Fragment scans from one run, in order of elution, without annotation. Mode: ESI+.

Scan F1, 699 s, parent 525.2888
abundant, > 33 % | 525.2879
less abundant, 8–33 % | 121.0773 / 131.9271 / 145.9842 / 172.0906 / 184.8856 / 191.0013 / 221.1456 / 255.8705 / 258.0245 / 274.8886 / 294.9843 / 300.9064 / 301.1443 / 307.2565 / 309.3577 / 327.0282 / 375.0012 / 389.9872 / 392.3539 / 393.2994 / 402.3029

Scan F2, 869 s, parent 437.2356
abundant, > 33 % | 437.2385
less abundant, 8–33 % | 145.0228 / 149.0285 / 149.1256 / 158.9624 / 184.8877 / 189.0011 / 191.0661 / 193.0120 / 202.1284 / 209.0770 / 213.1029 / 218.0909 / 228.0569 / 235.0561 / 249.2275 / 284.9419 / 286.1747 / 295.1347 / 311.2521 / 315.1888 / 392.2084

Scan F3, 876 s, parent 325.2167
abundant, > 33 % | 149.0240 / 325.2147
less abundant, 8–33 % | 109.0619 / 115.0798 / 117.9550 / 123.1139 / 150.0257 / 166.1178 / 167.1416 / 169.0151 / 177.1609 / 181.0395 / 193.0818 / 206.9706 / 210.8867 / 223.0068 / 237.1369 / 245.8975 / 251.1205 / 256.2628 / 257.9042 / 271.0865

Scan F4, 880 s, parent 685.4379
abundant, > 33 % | 685.4379
less abundant, 8–33 % | 101.0617 / 134.9282 / 156.9498 / 227.0135 / 231.0204 / 232.9581 / 240.0777 / 247.1233 / 247.9583 / 300.2932 / 301.1425 / 343.2188 / 344.2376 / 345.2046 / 349.2271 / 352.8994 / 355.1772 / 365.1398 / 373.1945 / 469.4419 / 497.2731

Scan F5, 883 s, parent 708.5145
abundant, > 33 % | 495.2660 / 496.2695 / 551.3300 / 607.3969 / 663.4589 / 664.4483
less abundant, 8–33 % | 184.8865 / 205.1115 / 218.9197 / 221.1282 / 247.2042 / 252.8686 / 274.1841 / 291.2332 / 292.2375 / 317.2038 / 351.2398 / 440.2202 / 552.3322 / 608.3953 / 609.3921 / 665.4647

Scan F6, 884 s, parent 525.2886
abundant, > 33 % | 525.2943
less abundant, 8–33 % | 125.1288 / 128.9510 / 133.1012 / 185.0163 / 186.1087 / 193.0094 / 199.0318 / 207.1788 / 222.9587 / 224.1386 / 239.1517 / 240.9132 / 249.1097 / 252.1137 / 299.1989 / 304.1637 / 377.2608 / 397.0618 / 432.2820 / 479.0738 / 523.2734

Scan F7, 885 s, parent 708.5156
abundant, > 33 % | 495.2655 / 496.2694 / 551.3288 / 552.3326 / 607.3952 / 608.3966 / 663.4596 / 664.4600
less abundant, 8–33 % | 132.9959 / 158.0830 / 247.1581 / 247.2066 / 439.2080 / 467.5283 / 495.3428 / 497.2800 / 597.5558 / 606.5301 / 607.5125 / 609.3977 / 665.4713 / 706.4714

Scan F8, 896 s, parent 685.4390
abundant, > 33 % | 685.4384
low abundance, ≤ 8 % | 97.1028 / 158.9665 / 184.8867 / 245.0064 / 285.1472 / 309.1906 / 327.2290 / 343.2210 / 348.9380 / 378.8265 / 381.2018 / 383.0904 / 412.1394 / 496.2726 / 500.4481 / 552.3297 / 599.2332 / 661.5804 / 665.4482 / 666.4552 / 683.5341

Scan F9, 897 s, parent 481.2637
abundant, > 33 % | 481.2659
less abundant, 8–33 % | 109.1006 / 158.9662 / 172.0993 / 184.8894 / 193.1936 / 259.1439 / 343.2220 / 359.8646 / 436.2675 / 479.4921
low abundance, ≤ 8 % | 158.0852 / 198.9619 / 208.0784 / 209.0085 / 215.1424 / 250.1211 / 263.2366 / 277.2153 / 303.8070 / 381.2523 / 479.0830

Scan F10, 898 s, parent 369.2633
abundant, > 33 % | 369.2620
less abundant, 8–33 % | 77.9153 / 96.0771 / 124.1171 / 148.9803 / 149.1308 / 151.1524 / 162.0916 / 166.1354 / 184.8922 / 184.9867 / 186.8841 / 198.0937 / 241.1326 / 254.0999 / 257.2530 / 288.1998 / 296.2667 / 321.1389 / 327.2364 / 329.2146 / 336.3107

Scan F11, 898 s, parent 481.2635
abundant, > 33 % | 481.2620
less abundant, 8–33 % | 74.0327 / 114.9880 / 139.1119 / 143.9574 / 157.1706 / 172.1043 / 173.1043 / 184.8939 / 190.9055 / 203.0369 / 209.1896 / 219.0612 / 221.1964 / 287.9771 / 343.2296 / 377.2148 / 420.4291 / 433.2377 / 439.2036 / 443.4254 / 461.4302

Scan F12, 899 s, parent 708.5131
abundant, > 33 % | 495.2667 / 551.3288 / 552.3334 / 607.3917 / 608.3965 / 663.4537 / 664.4587
less abundant, 8–33 % | 439.2032 / 496.2708 / 665.4672
low abundance, ≤ 8 % | 383.1403 / 440.2159 / 495.3683 / 496.3663 / 497.2692 / 498.2629 / 552.1251 / 553.3380 / 609.4007 / 610.4184 / 666.4654 / 705.5153

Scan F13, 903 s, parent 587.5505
abundant, > 33 % | 587.5491
less abundant, 8–33 % | 111.1181 / 172.1031 / 177.1340 / 184.8878 / 216.9262 / 217.0766 / 247.1359 / 322.8757 / 345.2085 / 346.7836 / 388.3368 / 431.0844 / 446.2381 / 461.8073 / 523.3151 / 545.0214 / 585.5186
low abundance, ≤ 8 % | 97.1007 / 140.0724 / 158.0826 / 233.8997

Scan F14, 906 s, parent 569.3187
abundant, > 33 % | 569.3170
less abundant, 8–33 % | 120.9855 / 154.8872 / 163.0672 / 164.0027 / 172.0230 / 179.9893 / 180.9854 / 206.8956 / 226.9500 / 260.8904 / 282.2892 / 283.2777 / 311.3058 / 371.2195 / 406.1519 / 452.2500 / 511.4912 / 527.4838 / 531.4127 / 566.4114 / 567.4945

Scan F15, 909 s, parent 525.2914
abundant, > 33 % | 525.2884
less abundant, 8–33 % | 184.8884 / 185.9041 / 226.0830
low abundance, ≤ 8 % | 99.1148 / 147.1177 / 157.0146 / 167.9927 / 169.1257 / 189.0094 / 225.8798 / 226.9506 / 270.0524 / 274.9284 / 300.7994 / 301.1273 / 322.7969 / 339.2914 / 352.1342 / 425.3623 / 457.2858 / 520.9982

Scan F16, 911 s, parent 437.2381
abundant, > 33 % | 437.2335
less abundant, 8–33 % | 159.0334 / 173.0095 / 174.9931 / 184.9841 / 186.9852 / 205.0154 / 256.1203 / 313.1740 / 315.1644 / 331.1819 / 333.1749 / 349.1880 / 367.1887
low abundance, ≤ 8 % | 142.9994 / 167.1416 / 170.9962 / 174.0125 / 177.0132 / 187.0334 / 211.0793 / 329.8199

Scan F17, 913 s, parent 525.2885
abundant, > 33 % | 525.2923
less abundant, 8–33 % | 95.0866 / 184.8904 / 223.2052 / 238.1199 / 259.7199 / 264.9711 / 272.0391 / 301.2137 / 346.7861 / 369.2079 / 486.4374
low abundance, ≤ 8 % | 171.0390 / 189.0232 / 219.0139 / 240.0871 / 263.2847 / 280.9499 / 296.2424 / 297.7325 / 320.8560 / 522.5919

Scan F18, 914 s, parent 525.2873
abundant, > 33 % | 525.2905
less abundant, 8–33 % | 107.0839 / 117.9568 / 121.9758 / 134.9998 / 172.0921 / 184.8882 / 185.8852 / 196.8448 / 220.8651 / 228.9464 / 238.9088 / 252.8715 / 279.0306 / 312.9906 / 369.1543 / 387.3188 / 406.7731 / 421.2957 / 459.4734 / 487.4592 / 522.5928

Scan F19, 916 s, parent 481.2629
abundant, > 33 % | 481.2627
less abundant, 8–33 % | 149.1303 / 149.1619 / 154.0593 / 186.0313 / 196.9923 / 219.0635 / 222.9553 / 229.0754 / 337.1268 / 434.3915 / 447.6660 / 461.4246
low abundance, ≤ 8 % | 122.1140 / 148.8731 / 158.9707 / 164.9252 / 200.8669 / 233.9509 / 267.1234 / 374.9548 / 390.8078

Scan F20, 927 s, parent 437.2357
abundant, > 33 % | 184.8900 / 437.2351
less abundant, 8–33 % | 106.8886 / 115.9619 / 146.9828 / 165.0175 / 173.0126 / 174.9896 / 186.8948 / 195.0751 / 199.0290 / 232.8823 / 247.0734 / 249.1210 / 252.8844 / 254.8671 / 257.9897 / 268.0962 / 295.1827 / 348.7927 / 356.8726 / 364.8171

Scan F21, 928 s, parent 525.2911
abundant, > 33 % | 525.2892
less abundant, 8–33 % | 116.9723 / 158.0838 / 175.1501 / 183.0370 / 184.8856 / 213.8554 / 276.9461 / 288.8782 / 289.8521 / 297.9899 / 308.8129 / 325.2302 / 337.8176 / 359.7738 / 376.0379 / 411.1066 / 418.8040 / 441.7898 / 481.2735 / 487.8589 / 516.8282

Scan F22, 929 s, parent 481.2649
abundant, > 33 % | 481.2643
less abundant, 8–33 % | 97.9606 / 110.1020 / 117.0648 / 119.0844 / 141.0008 / 173.0335 / 184.8866 / 192.8714 / 194.0880 / 207.1216 / 226.0652 / 245.1120 / 254.1001 / 258.1015 / 304.9581 / 306.9783 / 336.3432 / 341.2680 / 348.7817 / 367.8471 / 384.9009

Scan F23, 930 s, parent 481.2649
abundant, > 33 % | 481.2646
less abundant, 8–33 % | 125.1335 / 162.9076 / 172.0972 / 306.8777 / 361.6997 / 387.8909 / 398.9778 / 478.4047 / 479.1832
low abundance, ≤ 8 % | 161.0280 / 180.0616 / 184.8922 / 249.1496 / 280.0547 / 284.0775 / 348.7896 / 368.7388 / 369.8312 / 375.7455 / 379.7828 / 392.7645

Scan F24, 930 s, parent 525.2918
abundant, > 33 % | 525.2908
less abundant, 8–33 % | 134.0870 / 158.9637 / 174.9504 / 175.0188 / 183.0534 / 184.8901 / 226.0356 / 230.9634 / 296.8624 / 317.8347 / 332.8132 / 352.7656 / 366.9736 / 367.2135 / 385.7953 / 423.7249 / 424.0973 / 437.8135 / 441.8029 / 490.3565 / 498.7599

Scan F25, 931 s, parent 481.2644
abundant, > 33 % | 481.2640
less abundant, 8–33 % | 167.0872 / 184.8891 / 311.8665 / 312.1544 / 378.9268 / 439.2533
low abundance, ≤ 8 % | 156.1019 / 172.0935 / 181.1059 / 214.8945 / 251.2434 / 254.1008 / 284.8103 / 341.9588 / 343.7697 / 364.8818 / 384.9521 / 394.9615 / 401.2000 / 461.4145 / 461.4657

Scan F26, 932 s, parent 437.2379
abundant, > 33 % | 437.2378
less abundant, 8–33 % | 117.9785 / 140.8689 / 178.9216 / 184.8932 / 185.8853 / 186.9275 / 206.2072 / 216.8893 / 219.9091 / 220.8210 / 224.0494 / 236.0632 / 296.1501 / 321.7802 / 338.8451 / 349.1828 / 405.3714 / 411.7357 / 434.8110 / 435.2081
low abundance, ≤ 8 % | 159.0072

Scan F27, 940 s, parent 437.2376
abundant, > 33 % | 437.2351
less abundant, 8–33 % | 105.0348 / 129.9280 / 177.1499 / 184.0227 / 187.1449 / 192.9846 / 206.0388 / 222.9074 / 233.8754 / 242.9229 / 246.8235 / 276.9296 / 282.9559 / 283.0562 / 293.1270 / 304.8817 / 310.1593 / 329.8277 / 331.0888 / 335.2359 / 341.2386

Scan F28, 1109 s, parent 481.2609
abundant, > 33 % | 481.2636
less abundant, 8–33 % | 135.0042 / 137.1328 / 151.1128 / 153.1281 / 160.9871 / 181.8472 / 183.1146 / 186.1125 / 212.7865 / 217.0820 / 218.0818 / 219.1370 / 243.2106 / 269.1447 / 285.1496 / 315.1866 / 342.2043 / 394.8222 / 433.2984 / 474.1733 / 479.2474

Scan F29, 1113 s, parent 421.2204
abundant, > 33 % | 421.2159
less abundant, 8–33 % | 116.9715 / 121.1095 / 145.0123 / 167.0860 / 167.9891 / 189.0356 / 195.0724 / 198.9968 / 217.0798 / 224.8370 / 253.2115 / 254.0980 / 255.0812 / 263.1217 / 308.0254 / 325.6511 / 331.2059 / 352.6806 / 355.0888 / 377.2660 / 383.0407

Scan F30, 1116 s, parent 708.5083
abundant, > 33 % | 495.2646 / 496.2665 / 551.3253 / 552.3321 / 607.3912 / 608.3939 / 663.4510 / 664.4583
less abundant, 8–33 % | 186.1119 / 203.0809 / 233.0873 / 249.1855 / 300.9395 / 301.1437 / 303.1773 / 311.3102 / 337.1109 / 432.3705 / 439.2036 / 494.1546 / 550.9230 / 663.2949

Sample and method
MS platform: maXis
Run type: blank
Title: Cave Bacteria Metabolic Profiling
Accession: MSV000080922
